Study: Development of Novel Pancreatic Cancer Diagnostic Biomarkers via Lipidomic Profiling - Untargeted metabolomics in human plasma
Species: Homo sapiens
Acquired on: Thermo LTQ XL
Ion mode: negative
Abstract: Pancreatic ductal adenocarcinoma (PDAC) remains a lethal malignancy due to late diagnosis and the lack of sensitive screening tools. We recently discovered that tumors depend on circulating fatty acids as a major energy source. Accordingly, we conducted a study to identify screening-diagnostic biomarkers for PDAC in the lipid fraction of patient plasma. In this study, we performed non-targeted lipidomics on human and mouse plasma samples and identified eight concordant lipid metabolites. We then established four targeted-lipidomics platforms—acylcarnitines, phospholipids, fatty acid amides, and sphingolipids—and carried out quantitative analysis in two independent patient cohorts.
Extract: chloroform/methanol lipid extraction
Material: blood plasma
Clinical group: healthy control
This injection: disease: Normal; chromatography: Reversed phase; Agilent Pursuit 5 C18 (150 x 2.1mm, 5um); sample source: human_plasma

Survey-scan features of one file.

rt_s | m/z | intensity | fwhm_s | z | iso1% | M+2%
147 | 91.0 | 7.6e5 | 3 | - | - | -
151 | 113.0 | 1.3e6 | 55 | - | - | -
151 | 91.0 | 9.8e5 | 3 | - | - | -
151 | 103.0 | 6.1e5 | 72 | - | - | -
151 | 141.0 | 1.0e5 | 43 | - | - | -
151 | 169.0 | 8.5e4 | 51 | - | - | -
151 | 232.9 | 8.2e4 | 43 | - | - | -
156 | 265.1 | 1.8e5 | 10 | - | - | -
160 | 233.2 | 2.7e5 | 8 | - | - | -
163 | 175.0 | 3.0e5 | 63 | - | - | -
163 | 170.9 | 1.6e5 | 44 | - | - | -
163 | 238.9 | 1.4e5 | 49 | - | - | -
163 | 297.2 | 1.3e5 | 15 | - | - | -
163 | 242.9 | 1.2e5 | 50 | - | - | -
163 | 159.0 | 8.1e4 | 35 | - | - | -
163 | 228.9 | 8.0e4 | 2 | - | - | -
164 | 91.0 | 7.5e5 | 5 | - | - | -
165 | 277.1 | 6.2e4 | 4 | - | - | -
167 | 215.2 | 6.5e4 | 6 | - | - | -
168 | 239.1 | 8.1e4 | 8 | - | - | -
168 | 89.0 | 7.0e4 | 4 | - | - | -
170 | 91.0 | 7.5e5 | 3 | - | - | -
170 | 229.1 | 6.8e4 | 5 | - | - | -
173 | 321.2 | 8.9e4 | 6 | - | - | -
176 | 311.2 | 4.1e5 | 13 | 1 | 18 | -
176 | 475.3 | 1.1e5 | 5 | - | - | -
181 | 229.2 | 6.2e4 | 13 | - | - | -
185 | 391.3 | 6.5e6 | 6 | 1 | 26 | 3
185 | 427.3 | 1.5e6 | 6 | 1 | 24 | -
185 | 429.3 | 4.5e5 | 6 | 1 | 25 | -
185 | 459.3 | 3.7e5 | 7 | 1 | 25 | -
185 | 449.3 | 2.6e5 | 7 | - | - | -
185 | 454.3 | 1.4e5 | 4 | - | - | -
186 | 91.0 | 6.3e5 | 5 | - | - | -
189 | 325.2 | 6.4e5 | 9 | 1 | 15 | -
189 | 181.0 | 2.9e5 | 25 | - | - | -
189 | 249.0 | 1.9e5 | 24 | - | - | -
189 | 242.9 | 1.4e5 | 8 | - | - | -
189 | 105.0 | 1.3e5 | 24 | - | - | -
189 | 238.9 | 1.2e5 | 22 | - | - | -
189 | 164.9 | 9.4e4 | 10 | - | - | -
190 | 241.2 | 9.8e4 | 5 | - | - | -
192 | 250.1 | 5.9e5 | 7 | 1 | 17 | -
192 | 293.2 | 1.4e5 | 7 | - | - | -
197 | 317.2 | 6.5e4 | 2 | - | - | -
199 | 323.2 | 4.5e5 | 6 | - | - | -
199 | 313.1 | 2.8e5 | 6 | - | - | -
199 | 315.1 | 9.7e4 | 5 | - | - | -
200 | 277.2 | 1.1e5 | 5 | - | - | -
204 | 339.2 | 5.1e5 | 10 | 1 | 18 | -
204 | 297.2 | 7.8e4 | 10 | - | - | -
209 | 173.1 | 1.5e5 | 98 | - | - | -
209 | 243.2 | 1.5e5 | 14 | - | - | -
209 | 257.2 | 1.4e5 | 32 | - | - | -
209 | 229.2 | 8.6e4 | 52 | - | - | -
209 | 187.1 | 8.0e4 | 49 | - | - | -
209 | 169.0 | 6.3e4 | 34 | - | - | -
212 | 586.3 | 4.0e5 | 6 | 1 | 33 | -
212 | 512.3 | 2.3e5 | 6 | - | - | -
213 | 91.0 | 4.2e5 | 3 | - | - | -
213 | 498.3 | 1.2e5 | 4 | - | - | -
213 | 576.3 | 6.3e4 | 4 | - | - | -
213 | 201.1 | 5.8e4 | 24 | - | - | -
213 | 159.1 | 5.3e4 | 12 | - | - | -
214 | 562.3 | 6.9e4 | 4 | - | - | -
215 | 319.2 | 7.3e4 | 3 | - | - | -
219 | 473.3 | 7.6e5 | 6 | 1 | 29 | -
219 | 378.2 | 1.3e5 | 5 | - | - | -
219 | 271.2 | 1.2e5 | 44 | - | - | -
219 | 269.2 | 5.8e4 | 5 | - | - | -
220 | 538.3 | 3.5e5 | 5 | 1 | 25 | -
221 | 243.2 | 7.7e4 | 22 | - | - | -
221 | 297.2 | 8.1e4 | 11 | - | - | -
222 | 341.2 | 8.2e4 | 3 | - | - | -
224 | 249.1 | 1.7e5 | 5 | - | - | -
226 | 612.3 | 2.1e5 | 5 | 1 | 32 | -
227 | 526.3 | 1.0e5 | 4 | - | - | -
228 | 524.3 | 2.8e5 | 5 | 1 | 28 | -
228 | 588.3 | 2.3e5 | 5 | - | - | -
229 | 500.3 | 1.8e5 | 4 | - | - | -
229 | 295.2 | 1.1e5 | 3 | - | - | -
230 | 564.3 | 1.6e6 | 5 | 1 | 30 | 5
231 | 554.3 | 1.1e5 | 5 | - | - | -
231 | 145.1 | 7.0e4 | 40 | - | - | -
231 | 476.3 | 2.9e5 | 5 | - | - | -
231 | 285.2 | 1.5e5 | 33 | - | - | -
231 | 159.1 | 5.8e4 | 18 | - | - | -
236 | 379.2 | 2.6e5 | 4 | - | - | -
236 | 333.2 | 6.3e4 | 2 | - | - | -
236 | 369.2 | 7.2e4 | 3 | - | - | -
237 | 103.0 | 1.0e5 | 7 | - | - | -
237 | 181.0 | 1.0e5 | 9 | - | - | -
237 | 249.0 | 9.7e4 | 6 | - | - | -
237 | 345.2 | 9.1e4 | 3 | - | - | -
237 | 175.0 | 5.4e4 | 7 | - | - | -
240 | 566.3 | 7.0e4 | 3 | - | - | -
240 | 608.3 | 6.6e4 | 13 | - | - | -
243 | 540.3 | 3.4e6 | 6 | 1 | 27 | 5
243 | 530.3 | 1.4e5 | 9 | - | - | -
244 | 452.3 | 1.9e5 | 5 | 1 | 22 | -
244 | 480.3 | 4.2e4 | 4 | - | - | -
246 | 339.2 | 4.1e5 | 4 | 1 | 25 | -
247 | 297.2 | 1.5e5 | 5 | - | - | -
247 | 159.1 | 4.8e4 | 3 | - | - | -
248 | 566.3 | 8.4e5 | 5 | 1 | 30 | -
248 | 313.3 | 1.0e5 | 8 | - | - | -
249 | 201.1 | 4.9e4 | 5 | - | - | -
249 | 478.3 | 9.2e4 | 3 | - | - | -
249 | 556.3 | 6.9e4 | 3 | - | - | -
249 | 229.2 | 4.7e4 | 3 | - | - | -
250 | 301.2 | 7.4e5 | 4 | 1 | 21 | -
250 | 269.2 | 5.4e4 | 2 | - | - | -
252 | 271.2 | 1.1e6 | 4 | 1 | 16 | -
252 | 277.2 | 1.6e5 | 4 | - | - | -
252 | 334.3 | 7.9e4 | 2 | - | - | -
255 | 436.3 | 1.1e5 | 4 | - | - | -
255 | 524.3 | 1.2e5 | 4 | - | - | -
255 | 229.2 | 5.4e4 | 5 | - | - | -
256 | 201.1 | 5.7e4 | 4 | - | - | -
257 | 371.3 | 1.0e5 | 5 | - | - | -
258 | 554.3 | 1.6e5 | 5 | - | - | -
258 | 297.2 | 8.7e4 | 6 | - | - | -
258 | 187.1 | 7.3e4 | 5 | - | - | -
258 | 360.3 | 6.7e4 | 2 | - | - | -
259 | 465.3 | 1.1e5 | 8 | - | - | -
259 | 249.0 | 1.3e5 | 11 | - | - | -
259 | 103.0 | 1.3e5 | 18 | - | - | -
259 | 175.0 | 6.3e4 | 8 | - | - | -
262 | 363.2 | 1.0e6 | 3 | 1 | 21 | -
262 | 365.2 | 3.4e5 | 3 | - | - | -
262 | 735.6 | 9.2e4 | 6 | - | - | -
262 | 395.2 | 2.3e5 | 5 | - | - | -
263 | 327.2 | 3.0e6 | 4 | 1 | 26 | -
263 | 283.2 | 1.6e5 | 4 | - | - | -
265 | 479.4 | 1.3e5 | 8 | - | - | -
266 | 303.2 | 4.1e5 | 5 | 1 | 21 | -
266 | 659.5 | 1.6e5 | 6 | 1 | 44 | -
268 | 349.3 | 9.9e5 | 3 | 1 | 19 | -
268 | 351.3 | 3.0e5 | 3 | - | - | -
268 | 181.0 | 1.8e5 | 19 | - | - | -
268 | 113.0 | 9.2e5 | 22 | - | - | -
268 | 359.3 | 4.4e5 | 3 | - | - | -
269 | 341.3 | 2.7e5 | 3 | - | - | -
269 | 396.2 | 1.5e5 | 3 | - | - | -
269 | 279.2 | 1.6e6 | 4 | 1 | 21 | -
269 | 313.3 | 2.4e5 | 6 | - | - | -
269 | 299.3 | 2.4e5 | 4 | - | - | -
269 | 325.2 | 1.9e5 | 3 | - | - | -
270 | 341.3 | 2.7e5 | 3 | - | - | -
270 | 363.2 | 1.8e5 | 4 | - | - | -
272 | 329.2 | 3.8e5 | 4 | - | - | -
272 | 480.3 | 2.4e5 | 4 | - | - | -
272 | 568.4 | 1.4e6 | 6 | 1 | 29 | 5
273 | 744.4 | 8.2e4 | 3 | - | - | -
273 | 558.3 | 7.5e4 | 4 | - | - | -
274 | 734.4 | 5.5e4 | 3 | - | - | -
275 | 465.3 | 9.5e5 | 7 | 1 | 29 | -
275 | 493.4 | 6.9e4 | 6 | - | - | -
276 | 173.1 | 1.5e5 | 9 | - | - | -
276 | 201.1 | 7.1e4 | 8 | - | - | -
276 | 213.0 | 6.8e4 | 11 | - | - | -
276 | 159.1 | 6.1e4 | 5 | - | - | -
276 | 145.1 | 5.8e4 | 6 | - | - | -
277 | 187.1 | 8.3e4 | 9 | - | - | -
278 | 329.2 | 7.1e4 | 2 | - | - | -
280 | 479.3 | 1.2e5 | 5 | - | - | -
280 | 299.3 | 2.7e5 | 7 | - | - | -
280 | 103.0 | 8.8e4 | 7 | - | - | -
282 | 363.3 | 1.0e5 | 2 | - | - | -
283 | 327.3 | 3.3e5 | 5 | - | - | -
283 | 297.2 | 1.2e5 | 7 | - | - | -
284 | 339.3 | 7.2e4 | 5 | - | - | -
284 | 507.4 | 6.8e4 | 8 | - | - | -
284 | 255.2 | 4.3e5 | 3 | - | - | -
284 | 301.2 | 1.1e5 | 2 | - | - | -
284 | 353.3 | 9.2e4 | 10 | - | - | -
284 | 381.3 | 8.0e4 | 10 | - | - | -
286 | 325.3 | 1.1e5 | 6 | - | - | -
286 | 367.3 | 7.9e4 | 9 | - | - | -
286 | 285.2 | 5.9e4 | 5 | - | - | -
286 | 181.0 | 2.7e5 | 13 | - | - | -
286 | 316.9 | 7.7e4 | 11 | - | - | -
287 | 113.0 | 1.3e6 | 13 | - | - | -
287 | 249.0 | 2.3e5 | 13 | - | - | -
288 | 139.0 | 8.3e4 | 13 | - | - | -
289 | 281.2 | 2.2e6 | 3 | 1 | 19 | -
289 | 327.3 | 4.2e5 | 3 | 1 | 19 | -
289 | 355.3 | 2.5e5 | 12 | - | - | -
289 | 317.2 | 2.3e5 | 5 | - | - | -
289 | 369.3 | 2.1e5 | 13 | - | - | -
289 | 493.3 | 2.1e5 | 6 | - | - | -
289 | 331.3 | 1.3e5 | 3 | - | - | -
289 | 563.5 | 1.2e5 | 2 | - | - | -
289 | 395.3 | 5.8e4 | 5 | - | - | -
290 | 297.2 | 1.2e5 | 3 | - | - | -
291 | 334.3 | 1.4e5 | 4 | - | - | -
292 | 393.3 | 1.6e5 | 4 | - | - | -
294 | 337.3 | 1.2e5 | 4 | - | - | -
294 | 243.2 | 5.8e4 | 2 | - | - | -
294 | 285.2 | 4.8e4 | 2 | - | - | -
